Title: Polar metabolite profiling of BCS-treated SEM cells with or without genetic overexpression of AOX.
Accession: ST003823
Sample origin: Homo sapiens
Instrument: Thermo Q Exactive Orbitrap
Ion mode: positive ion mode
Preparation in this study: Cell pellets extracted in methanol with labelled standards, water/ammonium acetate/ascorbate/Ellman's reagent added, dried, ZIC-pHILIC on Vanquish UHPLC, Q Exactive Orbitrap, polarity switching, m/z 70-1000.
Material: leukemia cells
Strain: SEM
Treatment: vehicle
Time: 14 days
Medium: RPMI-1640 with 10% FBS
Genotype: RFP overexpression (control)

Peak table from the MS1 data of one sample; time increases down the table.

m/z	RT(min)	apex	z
300.143	2.87	5.6e4	-
281.139	2.87	5.3e4	-
241.203	2.87	5.2e4	-
298.095	2.90	3.2e5	-
299.086	2.90	9.3e4	-
229.154	2.90	7.6e4	-
164.143	2.90	7.4e4	-
157.097	2.90	7.2e4	-
159.149	2.90	6.8e4	-
206.066	2.90	6.8e4	-
224.164	2.90	6.0e4	-
452.320	2.90	5.6e4	-
144.065	2.90	5.6e4	-
448.991	2.90	5.1e4	-
204.123	2.90	4.6e4	-
136.075	2.90	4.2e4	-
296.097	2.92	3.5e5	-
213.087	2.92	9.6e4	-
433.028	2.92	6.3e4	-
294.205	2.92	4.3e4	-
283.174	2.92	4.0e4	-
221.138	2.92	3.7e4	-
265.070	2.95	2.1e5	-
253.190	2.95	2.0e5	-
96.044	2.95	6.0e4	-
267.195	2.95	4.5e4	-
208.154	2.97	2.7e5	-
157.170	2.97	2.1e5	-
197.044	2.97	1.6e5	-
190.097	2.97	1.4e5	-
199.107	2.97	6.1e4	-
482.403	2.97	5.5e4	-
109.101	2.97	4.9e4	-
370.043	2.97	3.7e4	-
201.087	3.00	4.8e5	-
149.071	3.00	3.4e5	-
202.180	3.00	2.7e5	-
118.050	3.00	1.5e5	-
128.051	3.00	1.3e5	-
137.071	3.00	1.3e5	-
132.065	3.00	6.7e4	-
89.071	3.00	6.6e4	-
174.076	3.00	6.6e4	-
193.107	3.00	3.7e4	-
538.162	3.00	3.6e4	-
256.092	3.02	3.6e5	-
134.081	3.02	8.6e4	-
217.093	3.02	7.3e4	-
113.071	3.02	6.6e4	-
278.074	3.02	6.2e4	-
191.143	3.02	5.7e4	-
207.137	3.02	5.2e4	-
110.060	3.02	4.8e4	-
326.252	3.02	4.4e4	-
72.044	3.02	4.3e4	-
99.055	3.02	4.2e4	-
83.060	3.05	5.0e5	-
355.061	3.05	1.6e5	-
193.133	3.05	7.8e4	-
184.096	3.05	5.9e4	-
353.934	3.05	5.4e4	-
105.953	3.05	5.1e4	-
283.189	3.05	4.6e4	-
172.169	3.05	4.5e4	-
165.091	3.05	4.4e4	-
233.914	3.07	1.7e5	-
103.955	3.07	1.0e5	-
200.055	3.07	1.0e5	-
344.994	3.07	4.9e4	-
451.067	3.07	4.6e4	-
180.065	3.07	4.2e4	-
286.309	3.07	4.1e4	-
207.159	3.07	3.9e4	-
279.206	3.07	3.7e4	-
235.912	3.10	1.8e5	-
90.055	3.10	8.3e4	-
145.985	3.10	7.6e4	-
138.055	3.10	6.7e4	-
214.143	3.10	4.6e4	-
237.911	3.10	4.3e4	-
257.149	3.10	3.6e4	-
203.175	3.12	1.7e5	-
248.077	3.12	1.4e5	-
216.050	3.12	4.6e4	-
475.072	3.15	1.8e5	1
761.984	3.15	1.3e5	-
412.036	3.15	7.7e4	-
504.886	3.15	6.8e4	-
218.081	3.15	6.8e4	-
693.986	3.15	5.5e4	-
394.350	3.15	4.4e4	-
167.092	3.17	1.7e5	-
156.065	3.17	1.1e5	-
190.049	3.17	9.8e4	-
271.092	3.17	7.0e4	-
284.294	3.17	4.7e4	-
216.159	3.17	4.7e4	-
205.191	3.17	3.7e4	-
120.065	3.20	1.1e5	-
72.081	3.20	5.7e4	-
248.169	3.20	4.4e4	-
246.169	3.22	4.1e5	-
232.117	3.22	1.4e5	-
166.086	3.22	1.1e5	-
169.133	3.22	1.0e5	-
242.222	3.22	6.5e4	-
399.062	3.22	6.3e4	-
253.154	3.22	5.6e4	-
204.086	3.22	4.7e4	-
235.169	3.22	3.8e4	-
104.070	3.25	4.6e5	-
124.112	3.25	1.8e5	-
170.092	3.25	1.6e5	-
125.096	3.25	1.0e5	-
942.811	3.25	9.7e4	-
96.044	3.25	7.2e4	-
631.024	3.25	7.1e4	-
141.066	3.25	6.5e4	-
537.019	3.25	6.0e4	-
173.092	3.25	5.7e4	-
222.112	3.25	4.6e4	-
498.878	3.27	5.4e5	1
188.128	3.27	4.6e5	1
142.122	3.27	3.8e5	-
247.166	3.27	2.8e5	-
136.087	3.27	1.6e5	-
455.176	3.27	1.5e5	-
472.913	3.27	9.9e4	-
135.080	3.27	7.7e4	-
286.127	3.27	6.5e4	-
232.081	3.27	5.6e4	-
311.268	3.27	5.0e4	-
932.826	3.27	4.9e4	-
246.133	3.27	4.9e4	-
944.808	3.27	4.5e4	-
279.179	3.27	4.4e4	-
233.174	3.27	4.4e4	-
328.010	3.27	4.3e4	-
282.115	3.27	4.0e4	-
760.210	3.27	3.8e4	-
240.152	3.27	3.7e4	-
313.102	3.30	1.8e5	-
594.039	3.30	1.1e5	-
250.093	3.30	1.0e5	-
97.076	3.30	8.5e4	-
247.173	3.30	6.0e4	-
239.066	3.30	5.8e4	-
130.050	3.32	1.2e5	-
160.096	3.32	8.4e4	-
926.818	3.32	6.4e4	-
263.095	3.32	6.4e4	-
169.122	3.32	4.7e4	-
139.018	3.32	3.5e4	-
240.086	3.35	2.6e5	-
243.111	3.35	1.3e5	-
900.852	3.35	1.1e5	-
461.357	3.35	1.0e5	-
325.101	3.35	8.2e4	-
187.071	3.35	8.1e4	-
193.001	3.35	7.4e4	-
188.091	3.35	6.9e4	-
215.138	3.35	6.2e4	-
164.067	3.35	6.1e4	-
174.148	3.35	6.0e4	-
368.423	3.35	5.7e4	-
294.115	3.35	5.6e4	-
200.091	3.35	5.5e4	-
121.086	3.35	5.3e4	-
943.813	3.35	4.4e4	-
662.017	3.37	1.7e5	-
120.055	3.37	1.2e5	-
270.154	3.37	7.5e4	-
148.097	3.37	7.3e4	-
615.987	3.37	6.2e4	-
165.113	3.37	6.1e4	-
559.995	3.37	6.1e4	-
140.070	3.37	5.2e4	-
267.195	3.37	4.6e4	-
228.159	3.37	4.4e4	-
198.076	3.37	3.7e4	-
894.844	3.40	2.7e5	1
912.841	3.40	2.5e5	1
253.127	3.40	1.4e5	-
154.086	3.40	9.9e4	-
97.652	3.40	9.1e4	-
211.132	3.40	7.2e4	-
184.038	3.40	6.3e4	-
448.231	3.40	5.3e4	-
759.212	3.40	4.9e4	-
916.828	3.40	4.5e4	-
227.211	3.40	4.2e4	-
599.055	3.42	3.3e5	1
532.014	3.42	2.5e5	-
548.009	3.42	5.9e4	-
124.075	3.42	5.7e4	-
283.174	3.42	5.5e4	-
279.092	3.42	5.0e4	-
901.855	3.42	5.0e4	1
261.242	3.42	4.0e4	-
911.846	3.45	2.7e5	-
